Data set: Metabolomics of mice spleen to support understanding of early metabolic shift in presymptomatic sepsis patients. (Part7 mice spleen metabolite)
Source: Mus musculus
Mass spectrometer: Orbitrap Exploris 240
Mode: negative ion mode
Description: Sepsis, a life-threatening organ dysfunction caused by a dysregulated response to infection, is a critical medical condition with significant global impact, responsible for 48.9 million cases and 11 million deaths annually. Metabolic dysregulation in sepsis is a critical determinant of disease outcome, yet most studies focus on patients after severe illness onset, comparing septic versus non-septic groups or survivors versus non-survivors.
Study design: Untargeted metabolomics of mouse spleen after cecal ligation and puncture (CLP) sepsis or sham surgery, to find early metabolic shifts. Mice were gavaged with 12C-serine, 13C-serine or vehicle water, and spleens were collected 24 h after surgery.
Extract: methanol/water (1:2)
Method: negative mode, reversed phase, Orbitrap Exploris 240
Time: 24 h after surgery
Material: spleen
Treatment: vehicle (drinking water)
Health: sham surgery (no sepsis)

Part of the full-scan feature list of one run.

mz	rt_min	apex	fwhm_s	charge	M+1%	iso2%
379.937	5.19	4.5e4	3	-	-	-
409.079	5.19	4.5e4	3	-	-	-
256.955	5.20	1.3e5	37	-	-	-
857.954	5.20	9.6e4	4	2	88	-
288.157	5.20	7.6e4	3	-	-	-
373.173	5.21	6.1e4	3	-	-	-
553.238	5.22	1.4e5	3	-	-	-
459.997	5.22	1.1e5	3	-	-	-
382.055	5.22	5.2e4	4	-	-	-
308.125	5.23	3.0e5	3	1	15	-
329.220	5.23	1.9e5	3	1	19	-
351.116	5.23	1.6e5	3	-	-	-
432.964	5.23	5.9e4	3	-	-	-
330.036	5.23	4.6e4	3	-	-	-
464.113	5.24	3.4e5	3	-	-	-
324.097	5.24	3.1e5	3	-	-	-
286.026	5.24	1.9e5	3	-	-	-
288.120	5.24	1.8e5	3	-	-	-
287.034	5.24	1.5e5	3	-	-	-
277.005	5.24	1.2e5	3	-	-	-
275.997	5.24	1.1e5	3	-	-	-
312.982	5.24	1.1e5	3	-	-	-
742.320	5.24	1.0e5	3	-	-	-
326.094	5.24	8.7e4	3	-	-	-
389.990	5.24	7.5e4	3	-	-	-
255.096	5.24	7.1e4	3	-	-	-
314.979	5.24	6.9e4	3	-	-	-
400.019	5.24	6.2e4	3	-	-	-
289.034	5.24	6.2e4	3	-	-	-
315.968	5.24	6.1e4	3	-	-	-
334.980	5.24	5.9e4	3	-	-	-
373.209	5.24	4.5e4	3	-	-	-
302.066	5.26	2.7e5	3	-	-	-
329.085	5.26	2.0e5	3	-	-	-
371.071	5.26	1.7e5	3	-	-	-
449.216	5.26	1.1e5	3	-	-	-
511.945	5.26	7.5e4	3	-	-	-
257.078	5.26	7.0e4	3	-	-	-
392.951	5.26	6.4e4	3	-	-	-
426.931	5.26	4.4e4	3	-	-	-
281.114	5.27	3.9e5	3	1	13	-
412.020	5.27	3.3e5	3	1	13	-
411.012	5.27	3.0e5	3	-	-	-
725.846	5.27	1.5e5	3	2	78	-
400.983	5.27	1.5e5	4	-	-	-
334.077	5.27	1.4e5	3	-	-	-
390.955	5.27	1.2e5	4	-	-	-
366.014	5.27	9.9e4	3	-	-	-
401.990	5.27	9.0e4	3	-	-	-
343.199	5.27	7.7e4	3	-	-	-
480.007	5.27	4.9e4	3	-	-	-
219.845	5.29	1.6e5	16	-	-	-
346.162	5.29	1.4e5	3	-	-	-
221.842	5.29	1.0e5	16	-	-	-
908.475	5.29	8.6e4	3	-	-	-
123.902	5.29	6.8e4	9	-	-	-
125.873	5.30	2.9e5	5	-	-	-
344.183	5.30	2.6e5	3	-	-	-
217.866	5.30	2.3e5	5	-	-	-
375.969	5.30	2.2e5	3	-	-	-
127.870	5.30	2.1e5	4	-	-	-
385.997	5.30	2.0e5	3	-	-	-
396.026	5.30	1.9e5	3	-	-	-
331.178	5.30	1.5e5	3	-	-	-
357.961	5.30	1.4e5	3	-	-	-
377.965	5.30	1.3e5	3	-	-	-
205.840	5.30	1.1e5	4	-	-	-
238.858	5.30	9.3e4	17	-	-	-
207.837	5.30	9.2e4	4	-	-	-
210.950	5.30	5.6e4	63	-	-	-
168.836	5.30	5.5e4	17	-	-	-
387.994	5.30	5.0e4	2	-	-	-
141.868	5.30	4.5e4	5	-	-	-
659.301	5.31	2.1e5	3	1	23	-
233.097	5.31	1.9e5	3	-	-	-
321.985	5.31	1.0e5	3	-	-	-
332.014	5.31	5.5e4	3	-	-	-
315.065	5.32	3.2e5	3	-	-	-
341.013	5.32	3.0e5	3	-	-	-
305.036	5.32	3.0e5	3	-	-	-
431.288	5.32	2.8e5	3	-	-	-
343.010	5.32	2.0e5	3	-	-	-
314.057	5.32	1.6e5	3	-	-	-
304.028	5.32	1.4e5	3	-	-	-
331.109	5.32	1.3e5	4	-	-	-
460.995	5.32	1.1e5	3	1	21	-
358.067	5.32	1.0e5	3	-	-	-
558.271	5.32	9.1e4	3	-	-	-
307.033	5.32	9.0e4	3	-	-	-
317.065	5.32	8.8e4	3	-	-	-
348.038	5.32	7.7e4	3	-	-	-
368.032	5.32	7.3e4	3	-	-	-
365.135	5.32	7.3e4	3	-	-	-
329.133	5.32	6.9e4	3	-	-	-
216.137	5.32	6.3e4	2	-	-	-
377.979	5.32	6.2e4	3	-	-	-
373.040	5.32	6.1e4	3	-	-	-
450.967	5.32	5.4e4	2	-	-	-
112.987	5.33	5.1e4	5	-	-	-
373.173	5.34	4.2e5	3	-	-	-
295.094	5.34	3.3e5	3	-	-	-
357.214	5.34	2.6e5	3	-	-	-
470.938	5.34	2.0e5	3	-	-	-
484.937	5.34	1.9e5	3	1	35	62
649.113	5.34	1.7e5	3	-	-	-
277.083	5.34	1.6e5	3	-	-	-
504.994	5.34	1.4e5	3	-	-	-
397.061	5.34	1.3e5	3	-	-	-
494.966	5.34	1.2e5	3	-	-	-
459.997	5.34	1.1e5	3	-	-	-
387.189	5.34	1.1e5	3	-	-	-
381.155	5.34	9.1e4	3	-	-	-
504.919	5.34	9.0e4	2	-	-	-
213.088	5.34	7.6e4	3	-	-	-
332.146	5.34	6.8e4	5	-	-	-
308.102	5.34	5.5e4	3	-	-	-
564.929	5.34	5.2e4	2	-	-	-
374.157	5.34	4.7e4	5	-	-	-
444.002	5.36	4.0e5	3	1	14	-
414.272	5.36	3.6e5	3	-	-	-
468.942	5.36	3.6e5	3	-	-	-
488.999	5.36	3.6e5	3	1	21	-
478.970	5.36	3.0e5	3	1	17	29
389.168	5.36	3.0e5	3	-	-	-
469.949	5.36	2.7e5	3	-	-	-
471.946	5.36	1.8e5	3	-	-	-
485.005	5.36	1.8e5	3	-	-	-
433.973	5.36	1.8e5	3	-	-	-
412.064	5.36	1.3e5	3	-	-	-
290.118	5.36	1.3e5	3	-	-	-
589.932	5.36	1.3e5	3	-	-	-
460.045	5.36	1.2e5	3	-	-	-
131.035	5.36	1.1e5	3	-	-	-
299.919	5.36	8.7e4	19	-	-	-
511.989	5.36	8.2e4	3	-	-	-
459.171	5.36	8.0e4	3	-	-	-
538.982	5.36	7.2e4	3	-	-	-
316.151	5.36	6.4e4	3	-	-	-
528.953	5.36	6.3e4	3	-	-	-
388.084	5.36	6.1e4	3	-	-	-
435.970	5.36	5.9e4	3	-	-	-
579.903	5.36	4.9e4	3	-	-	-
496.965	5.36	4.4e4	5	-	-	-
780.402	5.37	4.2e5	3	1	48	-
521.248	5.37	3.8e5	3	1	29	8
289.104	5.37	3.2e5	3	-	-	-
511.219	5.37	2.7e5	3	1	23	29
406.123	5.37	2.3e5	3	-	-	-
437.053	5.37	2.1e5	3	-	-	-
538.238	5.37	1.9e5	2	-	-	-
532.264	5.37	1.7e5	3	-	-	-
392.055	5.37	1.6e5	3	-	-	-
427.024	5.37	1.4e5	2	-	-	-
578.270	5.37	1.0e5	3	-	-	-
403.097	5.37	1.0e5	2	-	-	-
416.995	5.37	7.5e4	3	-	-	-
387.225	5.37	7.0e4	3	-	-	-
418.992	5.37	6.7e4	3	-	-	-
394.055	5.37	6.3e4	3	-	-	-
277.119	5.37	5.2e4	3	-	-	-
589.236	5.38	2.4e5	3	-	-	-
304.063	5.38	8.7e4	3	-	-	-
330.167	5.38	6.3e4	3	-	-	-
575.168	5.38	5.1e4	3	-	-	-
335.862	5.38	5.1e4	16	-	-	-
563.747	5.38	5.1e4	3	2	56	-
302.066	5.39	2.3e5	3	-	-	-
400.983	5.39	2.0e5	3	-	-	-
390.954	5.39	1.8e5	3	-	-	-
411.012	5.39	1.6e5	3	-	-	-
301.131	5.39	1.4e5	3	-	-	-
392.951	5.39	1.1e5	3	-	-	-
182.897	5.39	9.8e4	9	-	-	-
329.085	5.39	8.2e4	3	-	-	-
402.980	5.39	4.9e4	3	-	-	-
221.947	5.40	3.0e5	27	-	-	-
336.859	5.40	2.9e5	19	1	10	-
136.910	5.40	2.9e5	10	-	-	-
180.900	5.40	2.6e5	9	-	-	-
128.878	5.40	2.0e5	9	-	-	-
346.162	5.40	1.7e5	3	-	-	-
172.868	5.40	1.6e5	9	-	-	-
515.247	5.40	1.2e5	3	-	-	-
364.199	5.40	9.8e4	3	-	-	-
138.907	5.40	9.6e4	9	-	-	-
257.914	5.40	9.2e4	9	-	-	-
248.887	5.40	9.1e4	9	-	-	-
308.864	5.40	5.7e4	9	-	-	-
207.919	5.40	5.6e4	9	-	-	-
163.929	5.40	5.4e4	9	-	-	-
203.906	5.40	4.7e4	18	-	-	-
125.873	5.41	4.0e5	4	-	-	-
217.866	5.41	2.8e5	7	-	-	-
127.870	5.41	2.7e5	8	-	-	-
283.068	5.41	2.5e5	3	-	-	-
229.874	5.41	2.4e5	8	-	-	-
137.899	5.41	2.3e5	9	-	-	-
219.845	5.41	1.7e5	7	-	-	-
183.848	5.41	1.5e5	9	-	-	-
211.918	5.41	1.4e5	8	-	-	-
